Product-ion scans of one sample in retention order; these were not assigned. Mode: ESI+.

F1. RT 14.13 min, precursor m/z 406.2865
131.0027	100
406.2840	48
223.0499	24
149.0123	13

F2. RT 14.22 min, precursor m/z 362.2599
362.2583	100
307.1947	53
112.0291	46
131.0022	45
325.2062	32
237.1447	21
184.0782	16
223.0490	14
308.2005	13
251.2387	13

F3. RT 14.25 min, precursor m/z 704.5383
365.2660	100
533.3949	20
362.2581	19
366.2699	17
533.8958	14
237.1436	9
362.7607	8
534.3989	5
363.2598	3
307.1948	2

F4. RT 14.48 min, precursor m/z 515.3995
112.0288	100
350.2579	59
223.0494	34
231.1438	29
350.7593	25
515.3955	20
295.1940	10
131.0025	10
387.2411	10
121.0338	7

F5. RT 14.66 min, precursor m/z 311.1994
311.1973	100
95.0869	50
109.1019	37
85.1014	35
295.1956	34
257.2477	26
173.0843	23

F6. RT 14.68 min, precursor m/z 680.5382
353.2664	100
350.2584	45
515.3966	21
350.7605	21
354.2703	16
515.8978	13
231.1437	8
351.2617	5
516.3993	5
387.2420	2

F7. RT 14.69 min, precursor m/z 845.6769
350.2585	100
350.7601	42
515.3961	36
515.8981	24
351.2618	11
516.4000	8
359.2640	3
351.7632	2
680.5356	2
516.9011	2

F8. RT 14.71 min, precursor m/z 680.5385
353.2668	100
350.2588	48
350.7603	21
515.3960	20
354.2704	15
515.8984	12
231.1440	8
351.2615	5
516.3995	5
387.2420	2

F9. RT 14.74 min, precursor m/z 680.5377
353.2670	100
350.2586	44
515.3964	24
350.7607	20
354.2707	16
515.8975	15
231.1440	8
516.3999	5
351.2620	5
115.0876	2

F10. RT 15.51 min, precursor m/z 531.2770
119.0862	100
133.0652	16
120.0894	10
531.2729	6
263.1265	5
91.0549	4
135.0795	4

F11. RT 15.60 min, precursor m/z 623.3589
623.3546	100
328.1671	6
243.0632	4
217.1573	4
540.0067	4
230.0568	4
229.0476	2
393.9716	2
593.3444	2
477.9904	2

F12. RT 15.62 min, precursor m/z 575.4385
307.1946	100
325.2058	75
343.2178	24
575.4340	20
308.1989	16
326.2101	13

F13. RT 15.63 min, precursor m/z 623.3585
623.3536	100
540.0092	12
393.9720	8
477.9929	8
558.0151	6

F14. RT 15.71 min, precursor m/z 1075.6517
549.3179	100
550.3211	34
505.3284	22
506.3325	7
551.3253	5
809.9756	5
167.1434	5
809.4720	4
810.4772	3
1075.6415	2

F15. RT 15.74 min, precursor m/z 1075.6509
549.3183	100
550.3217	33
505.3298	20
506.3322	6
551.3260	5
167.1435	5
809.9735	5
809.4700	3
810.4788	3
810.9775	2

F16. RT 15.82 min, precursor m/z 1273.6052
637.3060	100
1273.6011	45
638.3096	35
581.2439	15
639.3125	6
582.2471	4

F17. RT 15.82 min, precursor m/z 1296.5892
659.2875	100
1296.5862	39
660.2911	35
977.9366	14
977.4350	14
637.3060	8
661.2935	8
978.4383	7
1293.5856	7
1293.0856	6

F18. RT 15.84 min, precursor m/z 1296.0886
659.2876	100
660.2906	36
1296.0851	29
977.9366	15
977.4355	15
978.4393	10
661.2944	7
637.3066	5
659.7900	4
978.9391	3

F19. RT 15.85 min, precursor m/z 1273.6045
637.3057	100
1273.6013	67
638.3092	37
581.2440	17
639.3113	7
582.2473	4
659.2905	3

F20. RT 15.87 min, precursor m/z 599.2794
599.2766	100
597.2626	12
499.1515	6
409.1777	3
167.1435	2
301.2124	2
500.1575	2
314.0914	2
239.2360	1

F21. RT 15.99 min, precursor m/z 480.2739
480.2726	100
256.0956	28
242.0801	18
165.0535	13
182.0578	5

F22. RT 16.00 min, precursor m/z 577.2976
401.2113	100
257.0966	71
105.0340	53
285.0911	49
369.1852	37
402.2142	25
258.0992	20
299.1078	19
443.2212	17
316.1081	12

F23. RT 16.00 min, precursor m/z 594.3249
401.2110	100
257.0967	85
285.0916	51
105.0340	40
402.2144	36
369.1867	31
177.0920	25
443.2227	22
258.1004	12
559.2844	12

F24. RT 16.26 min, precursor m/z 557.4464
378.2899	100
245.1589	81
557.4420	75
378.7920	49
223.0497	42
112.0287	34
415.2733	27
323.2264	27
341.2378	22
254.1647	15

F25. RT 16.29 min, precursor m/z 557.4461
378.2897	100
245.1595	87
557.4431	81
378.7908	47
112.0288	38
223.0493	26
415.2725	22
323.2276	21
341.2371	17
131.0026	12

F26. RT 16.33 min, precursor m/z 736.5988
381.2977	100
378.2898	32
382.3014	18
557.4419	16
378.7913	16
557.9443	13
245.1587	5
558.4460	5
379.2925	4
383.3036	2

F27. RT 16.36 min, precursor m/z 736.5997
381.2983	100
378.2895	19
382.3017	17
557.4436	11
557.9454	9
378.7925	8
245.1598	3
379.2956	3
379.1873	2
558.4460	2

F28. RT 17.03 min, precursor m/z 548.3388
160.0757	100
548.3356	21
161.0787	9
520.3424	8
188.0712	8
167.1427	7
146.0602	6
530.3254	4
132.0810	4
91.0548	4

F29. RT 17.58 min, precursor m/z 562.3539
174.0916	100
300.1964	71
562.3500	27
175.0945	9
202.0860	9
534.3565	7
167.1433	7
146.0954	4
160.0750	4

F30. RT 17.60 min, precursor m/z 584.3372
584.3333	100
171.0661	10
337.1415	7
288.1703	6
432.2520	5
344.1641	5
377.2473	4
363.2314	4
269.1142	3

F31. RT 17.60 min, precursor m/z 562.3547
174.0918	100
300.1969	35
562.3525	27
175.0950	12
167.1431	12
534.3577	8
202.0871	8
159.0686	6
146.0970	5
544.3438	5

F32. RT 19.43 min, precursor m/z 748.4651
119.0859	100
731.4333	15
732.4396	10
120.0899	9
133.0656	6
111.0440	5
91.0543	5

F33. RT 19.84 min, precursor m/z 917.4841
917.4791	100
595.3577	7
344.1025	6
853.4313	6
885.4498	6
829.4236	4
397.1994	4

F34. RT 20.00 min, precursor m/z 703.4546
703.4536	100
563.5018	5

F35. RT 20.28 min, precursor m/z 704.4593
704.4559	100
563.5004	4

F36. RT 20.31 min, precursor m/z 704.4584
704.4533	100
563.5016	10

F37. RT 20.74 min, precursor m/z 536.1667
281.0515	100
299.0628	75
147.0658	51
149.0448	44
73.0469	33
503.1068	25
282.0512	22
326.9670	17
300.0633	17
519.1389	15

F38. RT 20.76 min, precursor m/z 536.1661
281.0515	100
299.0620	69
147.0662	52
149.0454	41
73.0470	32
503.1081	27
282.0515	24
536.1658	17
519.1381	16
300.0632	16

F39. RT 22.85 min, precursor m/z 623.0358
623.0339	100
540.0102	91
393.9707	44
477.9900	41
475.9898	40

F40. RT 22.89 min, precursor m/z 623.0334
623.0325	100
540.0039	70
477.9931	41
558.0165	34
393.9709	28

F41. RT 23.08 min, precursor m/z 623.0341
623.0308	100
540.0051	64
477.9860	42
393.9689	42
455.9894	29
558.0181	26

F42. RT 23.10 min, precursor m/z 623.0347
623.0300	100
540.0077	88
477.9912	55
558.0162	37
475.9939	34
393.9668	33
455.9860	31

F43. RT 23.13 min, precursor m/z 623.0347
623.0298	100
540.0067	94
558.0167	35
477.9887	32
393.9695	32
475.9970	28
413.9789	28
455.9891	27
415.9696	21

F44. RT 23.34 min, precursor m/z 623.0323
623.0345	100
540.0077	92
477.9896	40
558.0205	36
475.9911	34
413.9767	33
393.9714	32
331.9539	28
415.9714	21

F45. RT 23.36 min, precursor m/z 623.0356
623.0320	100
540.0057	66
477.9911	42
393.9702	35
475.9946	27
558.0140	25
415.9719	23
455.9895	22
331.9555	18

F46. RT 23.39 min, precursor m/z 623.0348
623.0322	100
540.0063	73
477.9879	42
475.9947	38
393.9702	30
558.0154	29
455.9884	28
331.9555	25
413.9747	24
289.9433	17

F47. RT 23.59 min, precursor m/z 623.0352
623.0314	100
540.0059	71
393.9707	30
477.9897	27
558.0178	27
475.9942	22
331.9547	21
289.9449	18

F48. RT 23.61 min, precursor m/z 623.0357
623.0314	100
540.0051	91
393.9730	53
558.0188	45
477.9898	43
413.9771	36
475.9922	36
331.9530	32
269.9369	22
125.9919	21

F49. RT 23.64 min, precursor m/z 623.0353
623.0308	100
540.0082	80
475.9946	47
477.9904	46
393.9706	40
331.9544	38
455.9867	33
558.0175	31
413.9790	24

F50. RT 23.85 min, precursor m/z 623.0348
623.0302	100
540.0060	94
477.9890	53
475.9940	42
455.9865	34
393.9706	33
413.9784	32
558.0166	30
415.9731	27
331.9548	26

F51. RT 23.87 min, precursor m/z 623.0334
623.0315	100
540.0073	68
477.9887	47
331.9560	32
455.9879	30
393.9711	30
475.9939	25
558.0181	24
415.9708	20
413.9796	20

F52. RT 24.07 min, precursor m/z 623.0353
623.0314	100
540.0071	69
477.9904	41
393.9726	38
558.0175	30
413.9770	29
475.9978	26
331.9522	25
351.9607	21
455.9880	20

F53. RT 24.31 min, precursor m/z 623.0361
623.0303	100
540.0090	87
477.9931	47
393.9724	47
475.9984	38
331.9534	35
558.0175	31
289.9439	29

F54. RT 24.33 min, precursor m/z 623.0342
623.0303	100
540.0062	84
477.9890	40
393.9703	38
558.0208	27
455.9910	27
413.9763	26
415.9723	23
331.9542	21

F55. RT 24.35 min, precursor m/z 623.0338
540.0073	100
623.0316	88
477.9907	45
475.9942	34
393.9713	28
455.9881	25
413.9779	21
558.0157	21
331.9536	20

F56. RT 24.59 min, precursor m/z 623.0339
623.0309	100
540.0083	84
393.9731	46
475.9951	38
455.9866	31
558.0186	31
415.9726	29
331.9543	26

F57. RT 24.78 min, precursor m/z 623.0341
623.0323	100
540.0050	75
477.9901	44
393.9725	40
455.9883	38
475.9927	31
558.0147	30
331.9550	20
289.9438	18

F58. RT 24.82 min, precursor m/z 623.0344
623.0308	100
540.0059	83
477.9897	44
393.9707	37
558.0140	35
475.9953	32
413.9775	27
331.9552	19

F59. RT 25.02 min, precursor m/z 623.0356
623.0307	100
540.0078	74
558.0178	46
477.9899	41
393.9723	38
413.9771	34
475.9924	32
331.9551	30
455.9882	27
415.9703	20

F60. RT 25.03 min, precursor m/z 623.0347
623.0322	100
540.0050	85
393.9715	45
477.9893	38
475.9947	28
455.9912	27

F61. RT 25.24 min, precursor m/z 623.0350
623.0335	100
540.0078	88
393.9737	45
477.9934	44
455.9862	35
475.9968	30
558.0179	26

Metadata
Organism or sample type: Burkholderia
Instrument: impact
Time: 24 h
Medium: LB
Extract: ethyl acetate
Strain: Burkholderia multivorans CF-1
Dataset: Burkholderia trimethoprim LB
